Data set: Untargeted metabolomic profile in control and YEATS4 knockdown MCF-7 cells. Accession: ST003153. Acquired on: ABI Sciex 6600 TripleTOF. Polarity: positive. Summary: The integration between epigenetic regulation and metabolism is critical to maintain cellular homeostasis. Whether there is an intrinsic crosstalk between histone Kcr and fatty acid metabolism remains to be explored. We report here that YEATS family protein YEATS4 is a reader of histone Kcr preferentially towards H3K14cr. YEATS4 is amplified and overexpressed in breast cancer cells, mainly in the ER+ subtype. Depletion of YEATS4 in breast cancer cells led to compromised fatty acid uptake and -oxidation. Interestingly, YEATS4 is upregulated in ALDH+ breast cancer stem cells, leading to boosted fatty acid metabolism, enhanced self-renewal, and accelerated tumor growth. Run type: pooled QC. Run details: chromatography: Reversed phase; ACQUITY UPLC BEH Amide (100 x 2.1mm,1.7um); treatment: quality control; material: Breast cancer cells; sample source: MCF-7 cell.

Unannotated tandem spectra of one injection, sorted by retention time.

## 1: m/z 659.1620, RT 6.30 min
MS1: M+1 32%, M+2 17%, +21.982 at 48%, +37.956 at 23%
strong (>30%): 352.070
medium (5-30%): 330.087 659.163
weak (<5%): 148.066 223.027 277.028 530.101

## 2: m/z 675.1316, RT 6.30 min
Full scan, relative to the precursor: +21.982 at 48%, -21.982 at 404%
strong (>30%): 368.040 675.135
medium (5-30%): 330.089 352.062 497.090 546.101 657.126 659.145
weak (<5%): 43.025 178.036 184.076 202.063 222.975 238.996 250.995 256.133 290.074 308.093 310.107 324.027 329.301 333.047

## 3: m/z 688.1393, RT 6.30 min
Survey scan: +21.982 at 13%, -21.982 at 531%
strong (>30%): 250.100 341.064 671.117
medium (5-30%): 137.075 178.094 296.967 314.977 346.055 352.065 359.090 368.040 370.057 422.018 439.062 459.098 477.110 518.046 522.046 536.065 553.079 568.135 675.138

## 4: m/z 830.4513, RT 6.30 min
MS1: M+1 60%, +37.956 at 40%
strong (>30%): 501.250 614.341 688.142 715.381
medium (5-30%): 68.955 110.891 166.001 195.778 250.096 274.207 287.759 308.103 310.840 341.066 346.039 349.238 359.069 371.773 406.668 536.055 553.082 671.120

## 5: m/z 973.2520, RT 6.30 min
strong (>30%): 666.163
medium (5-30%): 649.124 715.359
weak (<5%): 132.132 175.123 182.956 202.163 225.110 235.244 298.852 340.031 341.757 385.914 386.768 396.966 433.496 444.227 473.525 479.015 491.584 516.873 575.475

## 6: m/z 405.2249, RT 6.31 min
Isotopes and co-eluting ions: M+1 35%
strong (>30%): 175.124 405.227
medium (5-30%): 60.058 70.067 74.064 112.089 115.091 116.073 158.096 179.055 213.089 233.072 245.134 259.153 308.103 352.181 361.194 387.213
weak (<5%): 113.072 144.087 231.104 241.134

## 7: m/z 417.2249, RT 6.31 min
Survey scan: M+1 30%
strong (>30%): 203.158 417.225
medium (5-30%): 46.064 70.067 88.041 116.074 215.074 273.124 405.213
weak (<5%): 100.040 113.075 115.088 140.123 141.105 158.096 175.124 212.116 231.108 255.122 330.145 347.161 399.212

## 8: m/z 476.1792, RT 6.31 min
strong (>30%): 134.048 163.065
medium (5-30%): 74.024 85.029 88.041 116.038 127.040 145.055 417.231
weak (<5%): 61.029 70.029 91.041 97.030 148.066 203.156

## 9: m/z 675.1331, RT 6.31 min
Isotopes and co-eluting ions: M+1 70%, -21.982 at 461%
strong (>30%): 368.040 675.142
medium (5-30%): 355.093 546.081 657.108
weak (<5%): 42.933 130.056 239.000 308.103 315.361 330.094 331.892 346.081 350.019 367.100 386.055 472.296 484.156 519.083 538.156 595.174 613.171

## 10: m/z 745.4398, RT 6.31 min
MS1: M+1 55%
strong (>30%): 745.442
weak (<5%): 244.175 357.263 361.181 389.184 456.347 474.275 502.270 675.124 743.161

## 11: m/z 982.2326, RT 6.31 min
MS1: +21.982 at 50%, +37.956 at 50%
strong (>30%): 675.127 745.431
medium (5-30%): 330.081 910.519
weak (<5%): 244.175 331.096 456.335 502.273 973.538

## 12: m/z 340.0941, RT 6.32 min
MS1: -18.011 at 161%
strong (>30%): 42.022 44.050 56.048 62.055 65.017 74.006 76.038 84.050 85.041 99.059 99.869 107.997 113.037 115.086 117.975 120.080 130.055 131.052 153.074 155.080 181.062 199.082

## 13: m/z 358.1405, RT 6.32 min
strong (>30%): 104.108 184.077
medium (5-30%): 60.085 70.069 71.078 86.098 97.030 98.031 101.025 101.920 108.000 119.920 125.005 130.048 131.049 136.949 175.123 178.030 181.070 183.036 212.960 226.104

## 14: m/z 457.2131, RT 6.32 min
strong (>30%): 70.066 213.131
medium (5-30%): 76.956 88.040 88.910 104.045 112.040 116.033 132.134 148.054 156.087 174.939 179.037 184.076 185.095 194.890 198.056 199.040 214.952 227.075 287.037 370.152

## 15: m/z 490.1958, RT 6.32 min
strong (>30%): 148.065
medium (5-30%): 84.044 102.058 130.050 147.083
weak (<5%): 74.064 89.061 183.025 213.137

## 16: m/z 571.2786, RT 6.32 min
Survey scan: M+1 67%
strong (>30%): 148.066 180.095
medium (5-30%): 102.059 130.053 138.074 143.090 147.075 178.071 181.100 229.130 230.861 244.175 257.198 308.101 311.125 323.320 336.903 340.091 346.259 352.223 358.215 371.069

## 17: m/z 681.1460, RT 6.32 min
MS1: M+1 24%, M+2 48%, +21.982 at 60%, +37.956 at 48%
strong (>30%): 374.055
medium (5-30%): 681.152
weak (<5%): 43.003 87.934 110.142 114.021 161.099 179.052 180.095 212.804 224.105 300.699 316.335 330.082 331.093 334.300 337.360 361.395 374.175 381.093 410.421 424.155

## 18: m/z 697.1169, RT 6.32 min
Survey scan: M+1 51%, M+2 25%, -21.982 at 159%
strong (>30%): 349.091 374.053 390.019 568.052 681.166
medium (5-30%): 179.057 183.150 213.098 255.313 258.060 311.257 319.189 328.760 330.089 333.063 334.704 348.079 352.062 645.149 663.113 679.125 680.180

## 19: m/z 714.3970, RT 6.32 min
strong (>30%): 714.401
medium (5-30%): 390.028 426.244 454.248 539.317 567.339 611.492 627.076 696.384 697.119 697.360
weak (<5%): 184.083 184.188 222.925 228.144 237.233 249.097 253.188 271.734 292.833 309.116 310.157

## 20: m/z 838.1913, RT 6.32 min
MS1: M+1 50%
strong (>30%): 331.188 428.054 838.202
medium (5-30%): 57.077 207.000 229.107 246.807 252.219 260.724 262.051 262.800 308.101 330.084 383.783 410.042 429.162 633.890 635.745 678.418 691.102 714.236 714.401

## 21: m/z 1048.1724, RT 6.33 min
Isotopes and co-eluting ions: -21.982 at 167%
strong (>30%): 741.105 1048.163
medium (5-30%): 191.076 269.019 277.798 291.070 291.341 331.183 346.050 415.278 464.974 478.071 479.532 490.747 495.562 641.830 719.066 806.427 838.190 894.619 949.744 1030.232

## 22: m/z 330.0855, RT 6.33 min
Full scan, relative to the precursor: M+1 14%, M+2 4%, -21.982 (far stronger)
strong (>30%): 152.038 201.040 285.064 312.075 313.059 330.089
medium (5-30%): 98.024 144.013 151.054 167.050 184.013 191.048 205.071 237.038 239.070 251.082 255.054 256.036 267.059 273.064 278.089 279.074

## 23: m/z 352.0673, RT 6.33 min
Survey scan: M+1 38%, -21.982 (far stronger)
strong (>30%): 152.045 189.028 201.036 205.996 223.021 237.038 273.057 278.086 285.064 301.050 307.046 312.070 313.057 330.084 335.041 352.065
medium (5-30%): 72.081 120.009 130.056 159.080 167.048 176.015

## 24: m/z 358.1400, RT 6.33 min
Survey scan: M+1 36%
strong (>30%): 104.109 184.079
medium (5-30%): 60.085 70.068 86.099 101.024 125.002 340.125 358.143
weak (<5%): 43.966 71.082 84.051 85.029 88.904 98.060 166.065 175.065 223.025 229.179 243.129 245.065 341.113

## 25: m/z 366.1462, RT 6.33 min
strong (>30%): 84.046 117.039 130.055 220.072
medium (5-30%): 59.062 76.024 99.029 104.105 116.020 129.068 134.068 144.011 162.026 163.049 168.063 170.011 174.023 179.061 184.077 202.057 291.106 306.101

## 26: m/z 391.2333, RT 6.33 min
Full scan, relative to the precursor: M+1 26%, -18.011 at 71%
strong (>30%): 74.062 84.080 101.106 129.104 130.088 147.115 149.027 199.112 220.078 227.111 230.156 248.166 355.202 366.120 373.227 391.233
medium (5-30%): 116.074 181.107 185.097 231.138 291.070 296.166

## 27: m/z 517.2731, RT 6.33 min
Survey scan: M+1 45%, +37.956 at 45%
strong (>30%): 199.110 314.187
medium (5-30%): 126.060 151.050 171.125 179.057 186.089 213.139 296.163 373.213
weak (<5%): 149.026 153.109 155.084 162.022 173.131 177.159 186.970 204.104 205.115 209.805 210.158 227.105

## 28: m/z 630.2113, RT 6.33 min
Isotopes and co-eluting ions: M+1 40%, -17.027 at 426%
strong (>30%): 177.034 306.086 630.219
medium (5-30%): 88.098 104.107 138.964 144.137 152.090 161.807 171.116 171.795 179.056 180.152 199.114 213.816 233.110 246.054 252.060 314.187 403.190 515.340 517.288

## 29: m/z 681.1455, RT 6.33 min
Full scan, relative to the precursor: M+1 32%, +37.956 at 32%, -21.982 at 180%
strong (>30%): 374.055
medium (5-30%): 681.137
weak (<5%): 330.097 372.906 565.375 630.370 663.138

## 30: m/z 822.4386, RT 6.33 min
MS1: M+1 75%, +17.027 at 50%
strong (>30%): 822.441
medium (5-30%): 65.964 128.966 198.959 201.034 206.125 307.857 313.910 330.087 365.236 374.055 418.006 486.240 522.987 540.911 555.037 558.283 569.275 573.373 604.450 631.493 681.390

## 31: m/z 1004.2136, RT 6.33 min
strong (>30%): 697.104
medium (5-30%): 330.076 391.709 662.158 822.457 1004.222
weak (<5%): 90.013 153.837 283.780 305.678 307.753 316.760 360.271 392.357 398.682 400.427 515.666 554.865 583.754 620.967 696.110 698.117

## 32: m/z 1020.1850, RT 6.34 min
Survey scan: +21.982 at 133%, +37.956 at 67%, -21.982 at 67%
strong (>30%): 697.104 713.087
medium (5-30%): 110.896 160.126 217.266 248.164 330.089 346.055 354.733 377.848 392.249 431.801 514.559 516.406 525.748 533.946 544.503 547.064 580.025 600.718 626.664 719.078

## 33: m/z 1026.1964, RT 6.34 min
strong (>30%): 719.111 1026.190
medium (5-30%): 80.049 184.858 201.918 209.136 308.002 330.092 437.359 512.597 527.073 531.918 600.329 713.087 719.213 720.725 795.501 801.000 838.056 872.620 1020.188 1020.583

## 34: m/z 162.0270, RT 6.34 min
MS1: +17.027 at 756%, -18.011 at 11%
strong (>30%): 43.019 60.084 85.032 102.096 103.043
medium (5-30%): 44.051 57.034 58.067 59.075
weak (<5%): 59.904 61.031 62.904 104.885 105.936 107.966 110.150 111.136 113.903 114.866 116.036 138.832 143.006

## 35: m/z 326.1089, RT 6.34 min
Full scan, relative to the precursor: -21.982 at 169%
strong (>30%): 59.051 124.039 149.986 156.029 193.070 194.046 211.082
medium (5-30%): 81.034 84.046 88.042 91.036 99.055 103.010 110.064 120.081 131.055 133.061 134.916 138.065 140.082 143.060 146.084

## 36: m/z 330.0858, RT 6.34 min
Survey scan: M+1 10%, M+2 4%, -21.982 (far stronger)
strong (>30%): 201.034 285.064 312.076 313.059 330.084
medium (5-30%): 98.022 152.038 167.048 184.013 191.047 203.048 205.069 217.069 237.036 239.070 251.073 255.052 256.039 267.045 273.059 278.089 279.062

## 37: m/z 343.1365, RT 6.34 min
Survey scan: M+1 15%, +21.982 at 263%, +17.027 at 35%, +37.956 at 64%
strong (>30%): 61.031 70.066 85.030 91.040 97.031 127.040 201.040 285.069 312.076 313.059 330.089
medium (5-30%): 73.030 84.087 145.055 152.038 163.063 167.048 237.038 240.243 256.043 278.086 284.007

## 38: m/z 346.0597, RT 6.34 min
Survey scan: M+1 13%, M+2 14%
strong (>30%): 70.067 98.986 171.119 217.001 245.121
medium (5-30%): 74.065 116.070 127.043 136.061 140.010 148.061 165.038 168.081 173.013 181.039 193.037 199.116 199.977 249.115 253.016 328.047 346.058

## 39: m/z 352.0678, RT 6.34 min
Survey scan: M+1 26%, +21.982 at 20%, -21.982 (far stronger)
strong (>30%): 205.988 223.025 289.050 301.052 307.044 334.067 335.033 352.068
medium (5-30%): 70.067 86.098 120.001 158.033 174.077 189.034 214.024 227.048 259.022 261.055 273.052 278.023 282.059 346.099

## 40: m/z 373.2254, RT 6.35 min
strong (>30%): 129.105
medium (5-30%): 70.069 73.028 84.083 85.030 91.044 97.029 102.053 116.074 127.045 130.053 136.069 145.055 147.121 163.067 198.100 210.131 240.140 244.178 276.177 373.222
weak (<5%): 50.985

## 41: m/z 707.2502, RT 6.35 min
strong (>30%): 365.121
medium (5-30%): 129.106
weak (<5%): 191.803 400.050

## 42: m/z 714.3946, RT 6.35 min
strong (>30%): 714.401
medium (5-30%): 86.070 365.124 454.266 504.241 567.329 618.288 697.364
weak (<5%): 108.030 147.124 227.198 245.092 252.851 257.886 261.141 264.941 310.145 340.190 357.792 371.020 372.085 378.073

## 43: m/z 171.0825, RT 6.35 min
strong (>30%): 83.062 125.096
medium (5-30%): 46.066 56.051 57.060 68.061 69.055 70.027 72.052 81.059 82.049 84.065 89.079 95.067 96.072 97.076 98.086 100.080 108.058 109.068 110.086 124.092

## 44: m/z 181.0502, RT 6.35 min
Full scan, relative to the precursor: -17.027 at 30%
strong (>30%): 98.978
medium (5-30%): 54.987 71.954

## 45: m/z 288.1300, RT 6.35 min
strong (>30%): 110.073 156.083
medium (5-30%): 70.069 83.066 95.062 98.976 185.046
weak (<5%): 54.984 69.038 73.033 81.039 82.054 84.083 85.041 86.099 88.044 96.043 104.109 111.051 116.082 157.006 183.080

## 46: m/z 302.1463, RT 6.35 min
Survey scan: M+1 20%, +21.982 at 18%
strong (>30%): 86.062 143.085
medium (5-30%): 132.071 156.081 171.081 245.116
weak (<5%): 56.051 70.066 102.058 110.079 112.049 115.085 195.085 227.022 231.106 285.119

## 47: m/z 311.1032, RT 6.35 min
strong (>30%): 78.019 79.025 84.047 110.073
medium (5-30%): 57.071 60.993 61.997 76.022 85.051 86.064 102.059 118.019 130.055 131.057 143.085 145.042 146.016 147.012 156.081 164.025 165.025 182.053

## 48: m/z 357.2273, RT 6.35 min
strong (>30%): 70.066 143.085 229.162 247.107 296.996 357.231
medium (5-30%): 78.019 84.048 86.096 98.061 119.016 129.106 132.076 142.093 147.117 160.071 227.037 244.173 253.012 267.029 298.155 311.009

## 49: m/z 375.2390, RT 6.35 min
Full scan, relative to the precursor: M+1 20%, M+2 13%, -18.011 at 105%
strong (>30%): 147.117 201.130 365.113
medium (5-30%): 59.064 60.044 69.069 70.067 84.086 86.098 102.059 112.095 129.114 130.092 162.022 183.116 226.132 229.136 256.151 260.207 304.177 305.092 357.130

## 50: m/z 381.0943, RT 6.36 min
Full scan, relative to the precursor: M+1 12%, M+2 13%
strong (>30%): 147.121 210.040 226.132 266.127 291.006 322.055 381.090
medium (5-30%): 47.006 104.108 129.092 130.050 135.082 146.875 156.088 169.068 175.914 181.104 181.994 184.089 186.095 196.003 201.120

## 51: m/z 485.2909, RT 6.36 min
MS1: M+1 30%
strong (>30%): 147.081 240.147 246.156 339.219 351.182 352.055
medium (5-30%): 62.899 70.068 72.080 101.073 129.106 130.050 156.076 159.088 177.032 184.064 210.170 222.118 239.155 290.991 311.220 321.216

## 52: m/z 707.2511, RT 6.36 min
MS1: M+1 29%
strong (>30%): 308.099 365.110
medium (5-30%): 50.916 66.918 110.844 141.055 144.175 160.060 162.020 174.935 179.059 195.883 202.133 233.076 256.104 258.301 277.122 287.223 313.331 348.074 399.985 615.345

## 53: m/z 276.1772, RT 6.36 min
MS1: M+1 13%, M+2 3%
strong (>30%): 60.057 70.067 74.063 158.100 175.123
medium (5-30%): 72.089 84.047 88.078 100.078 102.095 112.089 115.091 116.074 126.073 130.106 144.082 146.086 155.091 198.092 213.145 259.156 276.177

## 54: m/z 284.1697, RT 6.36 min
strong (>30%): 70.067 187.112
medium (5-30%): 86.100 100.021 110.076 125.005 126.057
weak (<5%): 70.994 72.050 83.060 97.027 98.061 99.049 101.042 104.114 112.056 113.155 158.098 166.067 175.128 213.147 266.100

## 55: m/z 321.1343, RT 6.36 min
strong (>30%): 148.048
medium (5-30%): 44.051 70.069 84.046 102.036 130.056 131.025 157.068 167.050 187.120
weak (<5%): 55.022 76.022 85.013 86.989 87.120 88.040 101.028 110.076 114.044 120.054 124.042 128.008

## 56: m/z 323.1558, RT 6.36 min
strong (>30%): 126.061 130.055 131.049 177.038
medium (5-30%): 76.040 84.046 85.043 92.021 102.056 112.046 129.068 138.058 140.077 144.072 160.007 169.065 181.064 185.047 231.055 288.074 296.827
weak (<5%): 60.048

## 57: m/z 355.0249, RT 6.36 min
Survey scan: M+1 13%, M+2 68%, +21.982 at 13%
strong (>30%): 143.088 160.066 201.094 247.098 294.999 309.022
medium (5-30%): 70.066 84.069 98.085 99.096 114.059 116.073 131.049 142.080 157.105 169.098 181.980 205.001 248.990 251.013 258.152 265.026

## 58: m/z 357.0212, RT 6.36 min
strong (>30%): 143.085 160.066 247.100 267.022 296.994 311.014 357.024
medium (5-30%): 58.069 70.071 98.090 102.059 113.108 116.076 124.080 129.104 132.071 141.106 142.088 152.067 201.100 253.007 355.019

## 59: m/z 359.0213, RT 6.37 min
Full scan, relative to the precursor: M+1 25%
strong (>30%): 143.086 160.067 247.098 269.021 299.000 313.007 359.021
medium (5-30%): 70.066 74.058 86.060 93.089 99.059 102.060 104.115 105.110 114.059 132.072 141.103 184.076 201.094 208.996 246.187

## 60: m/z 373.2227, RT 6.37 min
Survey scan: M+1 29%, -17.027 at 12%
strong (>30%): 129.106
medium (5-30%): 70.068 84.083 116.074 198.096 210.125 240.147 244.171 356.026
weak (<5%): 60.045 72.081 75.041 83.064 127.951 130.090 136.080 139.943 141.093 147.078 153.076 155.093 158.105

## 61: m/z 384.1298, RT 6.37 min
strong (>30%): 252.080
medium (5-30%): 162.083 234.075 384.133
weak (<5%): 136.061 188.061 192.058 206.069

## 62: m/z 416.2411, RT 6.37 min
strong (>30%): 252.083 416.244
medium (5-30%): 46.066 60.056 70.069 86.064 101.072 111.045 112.091 114.060 116.074 122.031 129.061 158.096 175.123 234.070 242.124 268.146 269.132 286.157 374.221 384.125

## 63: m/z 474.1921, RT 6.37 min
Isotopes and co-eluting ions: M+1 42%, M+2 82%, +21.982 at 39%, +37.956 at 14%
strong (>30%): 327.131
medium (5-30%): 474.198
weak (<5%): 70.070 345.148 355.040 416.247
